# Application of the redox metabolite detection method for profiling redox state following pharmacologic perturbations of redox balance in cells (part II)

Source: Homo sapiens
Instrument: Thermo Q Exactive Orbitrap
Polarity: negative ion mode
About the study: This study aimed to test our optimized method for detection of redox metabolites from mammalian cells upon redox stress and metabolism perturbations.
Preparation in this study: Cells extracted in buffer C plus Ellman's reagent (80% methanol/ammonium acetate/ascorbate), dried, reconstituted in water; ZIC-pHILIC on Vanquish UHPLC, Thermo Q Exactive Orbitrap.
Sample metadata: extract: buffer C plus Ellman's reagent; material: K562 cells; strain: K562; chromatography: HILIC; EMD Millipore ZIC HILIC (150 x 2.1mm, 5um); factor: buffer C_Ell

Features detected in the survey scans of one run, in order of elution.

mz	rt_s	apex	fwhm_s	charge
604.328	112	1.2e5	11	-
94.068	112	1.2e5	9	-
323.081	112	1.1e5	8	-
308.991	112	9.5e4	14	-
456.974	113	1.0e6	11	1
480.310	113	4.1e5	16	-
343.261	113	2.3e5	11	-
251.483	113	1.1e5	6	-
582.343	114	9.7e5	12	1
639.902	114	5.4e5	9	1
409.237	114	4.5e5	10	-
350.985	114	4.3e5	7	-
436.284	114	3.9e5	19	-
478.294	114	3.7e5	15	1
367.065	114	3.3e5	8	-
226.181	114	3.3e5	17	-
551.956	114	3.2e5	9	-
272.124	114	2.6e5	9	-
749.535	114	2.5e5	8	-
452.279	114	2.4e5	17	-
101.061	114	2.2e5	9	-
329.234	114	2.0e5	4	-
616.474	114	1.8e5	36	1
483.170	114	1.7e5	6	-
281.060	114	1.6e5	6	-
407.222	114	1.6e5	6	-
351.218	114	1.4e5	6	-
253.145	114	1.4e5	11	-
369.313	114	7.2e4	15	-
327.181	114	6.1e4	6	-
258.008	116	9.4e5	6	-
365.118	116	2.0e5	6	-
515.991	116	1.5e5	9	-
185.155	117	9.9e5	11	-
320.102	117	4.8e5	4	-
91.177	117	2.7e5	17	-
422.231	117	1.9e5	11	-
289.116	117	1.9e5	11	-
401.266	117	1.7e5	14	-
462.299	117	1.6e5	9	-
542.346	117	1.5e5	9	-
273.133	117	1.5e5	6	-
332.984	117	1.2e5	6	-
540.331	117	1.2e5	11	-
231.955	117	1.1e5	9	-
528.295	118	9.7e4	15	-
354.962	119	6.0e5	9	-
757.101	119	4.9e5	9	-
333.593	119	4.3e5	11	-
396.088	119	3.4e5	9	-
376.974	119	2.7e5	8	-
356.959	119	2.6e5	9	-
530.069	119	2.4e5	9	-
437.287	119	2.2e5	6	-
249.032	119	2.1e5	6	-
433.048	119	2.0e5	9	-
337.239	119	1.8e5	9	-
220.146	119	1.3e5	4	-
230.997	120	2.0e5	7	-
474.134	120	5.6e4	9	-
689.176	121	8.6e5	5	1
355.074	121	7.7e5	9	1
74.006	121	5.2e5	11	-
212.012	121	4.6e5	6	-
83.274	121	4.2e5	9	-
74.135	121	3.9e5	9	-
114.038	121	2.6e5	17	-
869.578	121	2.4e5	6	-
544.179	121	2.0e5	6	-
250.145	121	1.9e5	6	-
249.150	121	1.4e5	11	-
91.774	121	1.4e5	9	-
229.959	123	8.9e5	11	-
333.065	123	4.6e5	7	-
744.557	123	3.7e5	45	-
144.111	123	2.9e5	11	-
229.135	123	2.4e5	10	-
717.531	123	2.0e5	30	-
305.097	123	2.0e5	7	-
283.192	123	9.3e4	6	-
446.897	123	9.2e4	11	-
555.315	123	8.2e4	6	-
353.200	123	7.2e4	6	-
341.282	124	4.5e5	13	1
641.214	124	4.5e5	7	1
430.145	124	2.3e5	9	-
344.027	124	2.2e5	7	-
778.565	125	2.6e5	32	-
807.600	125	2.3e5	52	-
842.562	125	2.3e5	28	-
347.244	125	2.2e5	7	-
102.056	125	1.9e5	13	-
764.529	125	1.8e5	9	-
321.985	125	1.6e5	5	-
758.576	125	1.6e5	24	-
315.081	125	1.5e5	9	-
750.548	125	1.5e5	15	-
863.571	125	1.2e5	17	-
726.549	125	1.1e5	24	-
236.106	125	8.3e4	4	-
91.289	125	8.1e4	34	-
449.187	125	8.0e4	17	-
646.617	125	7.5e4	9	-
227.129	125	6.0e4	13	-
446.292	125	5.9e4	4	-
277.145	125	5.8e4	9	-
630.344	125	5.6e4	4	-
327.181	125	5.6e4	4	-
255.984	127	9.3e5	6	1
184.020	127	4.8e5	9	-
168.984	127	2.8e5	9	-
393.982	127	2.4e5	9	1
517.989	127	1.6e5	12	1
459.327	127	1.6e5	5	-
514.285	127	1.5e5	11	1
351.034	127	1.5e5	9	1
141.092	127	1.4e5	13	-
185.118	127	1.4e5	9	-
294.179	127	1.2e5	16	-
243.974	127	1.1e5	8	-
896.606	127	1.0e5	15	-
289.932	127	1.0e5	5	-
163.062	127	9.2e4	17	-
277.018	127	9.1e4	6	-
261.946	127	8.9e4	11	-
92.022	127	8.5e4	9	-
862.560	127	8.5e4	13	-
523.990	127	6.9e4	9	-
457.054	127	6.5e4	9	-
431.229	127	6.5e4	9	-
346.051	127	6.4e4	9	-
239.140	129	1.6e5	61	-
765.575	129	1.5e5	19	-
159.103	129	1.5e5	9	-
143.071	129	1.2e5	39	-
198.990	129	9.1e4	13	-
261.491	129	8.5e4	6	-
300.158	129	6.6e4	6	-
239.129	129	5.6e4	6	-
171.103	131	7.8e5	17	-
295.898	131	4.9e5	6	-
268.065	131	4.0e5	8	1
165.019	131	4.0e5	116	-
291.920	131	3.9e5	5	-
170.028	131	3.7e5	11	-
289.923	131	2.4e5	6	-
297.896	131	2.1e5	6	-
349.087	131	1.7e5	9	-
155.992	131	1.6e5	26	-
145.087	131	1.6e5	9	-
790.543	131	1.6e5	19	-
780.580	131	1.6e5	34	-
238.067	131	1.4e5	6	-
561.971	131	1.4e5	8	-
279.128	131	1.2e5	4	-
228.161	131	1.2e5	8	-
177.092	131	1.2e5	65	-
231.124	131	1.2e5	5	-
247.930	131	1.1e5	5	-
438.992	131	9.8e4	9	-
185.082	131	9.4e4	58	-
429.628	131	9.3e4	10	-
238.109	131	9.2e4	11	-
313.250	131	8.7e4	9	-
892.576	131	8.4e4	9	-
521.994	131	8.2e4	9	-
253.145	131	8.2e4	15	-
501.666	131	7.9e4	10	-
293.918	131	7.7e4	5	-
236.125	131	7.4e4	11	-
513.994	131	7.4e4	6	-
378.242	131	6.2e4	11	-
241.108	131	6.2e4	11	-
269.139	131	6.2e4	11	-
243.172	133	6.3e4	6	-
350.119	134	8.8e5	5	1
121.030	134	4.7e5	28	-
464.302	134	3.4e5	6	1
174.056	134	3.2e5	17	-
157.087	134	2.9e5	28	-
372.157	134	2.7e5	6	-
154.087	134	2.1e5	13	-
238.128	134	2.1e5	17	-
183.103	134	1.7e5	11	-
557.082	134	1.6e5	5	-
185.987	134	1.5e5	15	-
318.986	134	1.5e5	6	-
236.039	134	1.5e5	4	-
344.036	134	1.4e5	6	-
260.493	134	1.2e5	8	-
272.141	134	1.2e5	4	-
235.134	134	9.5e4	22	-
228.205	134	9.3e4	8	-
127.077	134	9.0e4	15	-
240.584	134	8.8e4	4	-
301.158	134	8.5e4	4	-
430.131	134	8.4e4	6	-
135.045	134	8.4e4	13	-
487.650	134	8.3e4	4	-
832.575	134	8.0e4	13	-
237.134	134	7.4e4	4	-
371.067	134	7.0e4	23	-
248.093	134	6.9e4	6	-
191.020	134	6.6e4	15	-
267.233	134	6.4e4	6	-
277.145	134	6.3e4	9	-
302.991	134	6.0e4	9	-
257.176	134	5.9e4	6	-
245.933	134	5.7e4	4	-
429.125	134	5.6e4	6	-
319.915	134	5.5e4	4	-
313.165	134	5.5e4	9	-
245.130	135	4.8e5	6	1
263.577	135	5.7e4	4	-
545.974	135	5.5e4	9	-
236.002	136	6.3e5	12	-
254.698	136	4.9e5	9	-
236.093	136	4.5e5	6	1
207.012	136	4.3e5	9	-
206.004	136	2.5e5	13	-
167.048	136	1.7e5	11	-
872.607	136	1.5e5	15	-
117.929	136	1.4e5	67	-
138.056	136	1.4e5	11	-
515.982	136	1.3e5	9	-
381.125	136	1.2e5	7	-
309.102	136	1.2e5	5	-
143.916	136	1.0e5	17	-
169.087	136	1.0e5	9	-
548.147	136	9.3e4	6	-
224.020	136	8.9e4	5	-
168.050	136	8.6e4	15	-
871.596	136	8.6e4	9	-
408.124	136	8.5e4	6	-
407.131	136	8.2e4	6	-
319.119	136	8.0e4	6	-
808.606	136	6.9e4	11	-
864.576	136	6.2e4	11	-
255.161	136	5.6e4	6	-
452.096	137	3.9e5	10	1
261.135	137	8.7e4	26	-
182.046	138	9.8e5	11	-
202.109	138	7.0e5	19	1
192.013	138	6.1e5	11	-
279.992	138	2.9e5	11	1
239.056	138	2.5e5	12	1
873.675	138	2.0e5	22	-
503.982	138	1.6e5	13	1
701.537	138	1.4e5	24	-
277.029	138	1.2e5	7	-
116.960	138	9.3e4	17	-
167.058	138	8.4e4	11	-
130.087	138	8.0e4	34	-
720.501	138	7.5e4	9	-
514.673	138	6.6e4	13	2
239.968	138	5.6e4	11	-
197.013	140	3.6e5	11	-
126.996	140	2.6e5	13	-
156.983	140	1.2e5	9	-
96.970	140	1.1e5	78	-
237.006	140	9.3e4	9	-
128.993	140	9.1e4	11	-
779.570	140	8.4e4	24	-
129.039	140	7.2e4	15	-
531.086	140	7.2e4	9	-
236.125	140	6.3e4	6	-
373.992	140	6.3e4	9	-
201.113	140	6.0e4	11	-
88.063	140	5.7e4	13	-
135.057	142	3.1e5	17	-
155.979	142	2.1e5	9	-
129.062	142	1.7e5	13	-
423.965	142	1.2e5	7	-
834.590	142	1.1e5	32	-
184.098	142	7.9e4	19	-
760.521	142	6.4e4	9	-
168.013	144	3.5e5	13	-
213.964	144	2.0e5	13	-
209.990	144	8.3e4	11	-
193.108	144	7.3e4	9	-
112.986	144	7.1e4	13	-
128.072	144	7.1e4	11	-
179.000	147	1.9e5	13	-
203.002	147	1.1e5	11	-
161.009	147	9.3e4	37	-
78.011	147	8.1e4	32	-
96.977	147	6.3e4	19	-
95.980	149	1.1e5	80	-
169.087	149	9.3e4	11	-
116.960	149	8.7e4	30	-
323.908	149	6.7e4	6	-
385.035	149	6.5e4	14	-
151.040	151	6.9e5	13	-
172.992	151	6.1e5	11	-
122.003	151	4.9e5	41	-
195.067	151	4.6e5	13	-
169.098	151	2.6e5	92	-
149.000	151	2.4e5	11	-
149.994	151	1.6e5	60	-
136.017	151	1.5e5	13	-
125.024	151	8.3e4	15	-
225.077	151	7.9e4	13	-
124.994	151	7.0e4	15	-
728.563	151	6.1e4	15	-
138.020	153	8.6e5	37	-
171.012	153	1.5e5	11	-
382.985	153	6.3e4	13	-
131.071	155	2.4e5	17	-
200.003	155	1.6e5	15	-
74.991	155	1.6e5	37	-
121.983	155	1.5e5	65	-
206.083	155	1.5e5	17	-
165.997	155	1.4e5	62	-
182.082	155	1.0e5	19	-
173.082	155	6.4e4	13	-
381.982	157	3.9e5	11	-
549.951	157	1.4e5	15	1
138.986	157	1.1e5	37	-
182.987	157	9.8e4	11	-
114.056	157	9.3e4	54	-
92.022	157	8.4e4	39	-
153.979	157	8.1e4	13	-
130.017	157	6.7e4	13	-
389.987	157	6.6e4	15	-
164.036	157	6.5e4	9	-
155.000	157	6.3e4	19	-
105.022	157	6.1e4	9	-
199.134	157	6.0e4	22	-
91.289	157	5.6e4	30	-
383.977	157	5.5e4	6	-
267.233	157	5.5e4	13	-
135.045	159	9.1e4	30	-
163.062	159	8.8e4	62	-
166.985	159	6.9e4	13	-
393.043	159	6.7e4	9	-
351.966	159	6.1e4	13	-
513.155	162	3.0e5	36	-
74.025	162	1.7e5	19	-
83.014	162	1.3e5	11	-
370.084	162	9.6e4	15	-
413.943	162	7.8e4	18	1
241.120	162	7.8e4	19	-
214.049	162	7.7e4	17	-
227.140	162	6.8e4	16	-
155.993	162	5.5e4	11	-
161.990	164	8.3e5	80	1
158.082	164	4.1e5	17	-
179.989	164	3.3e5	86	-
171.988	164	2.8e5	69	-
296.083	164	2.6e5	12	1
253.061	164	1.8e5	13	-
210.023	164	1.4e5	13	-
248.973	164	7.7e4	18	-
221.946	164	6.0e4	9	-
514.159	165	7.5e4	22	-
126.012	166	9.1e5	13	-
138.020	166	8.7e5	13	-
128.009	166	3.6e5	11	-
179.000	166	2.3e5	32	-
220.065	166	1.8e5	16	-
130.051	166	1.4e5	17	-
171.067	166	1.1e5	52	-
105.020	166	7.2e4	9	-
520.072	166	6.6e4	13	-
112.986	166	6.2e4	19	-
380.066	166	6.0e4	6	-
127.077	166	5.9e4	15	-
429.023	166	5.7e4	19	-
531.086	166	5.6e4	6	-
72.009	168	2.9e5	6	-
150.002	168	2.7e5	82	-
144.030	168	2.0e5	17	-
170.009	168	1.8e5	9	-
75.009	168	9.9e4	52	-
159.103	168	7.9e4	15	-
318.065	168	7.8e4	11	-
93.019	168	6.4e4	13	-
105.021	168	5.5e4	9	-
81.046	170	7.6e5	103	-
122.995	170	3.9e5	73	-
174.102	170	3.2e5	15	-
178.984	170	2.9e5	26	-
179.992	170	2.6e5	69	-
129.044	170	1.7e5	11	-
148.024	170	1.3e5	37	-
209.046	170	1.2e5	15	-
156.067	170	1.1e5	19	-
213.186	170	9.8e4	37	-
167.058	170	8.7e4	30	-
168.050	170	8.0e4	37	-
145.051	170	7.6e4	22	-
135.945	170	7.4e4	30	-
165.056	170	7.4e4	9	-
227.022	170	6.2e4	9	-
714.512	170	5.9e4	9	-
154.015	170	5.8e4	9	-
242.013	171	7.1e4	14	-
452.968	171	6.9e4	11	1
101.061	172	7.6e5	28	-
188.093	172	2.4e5	17	-
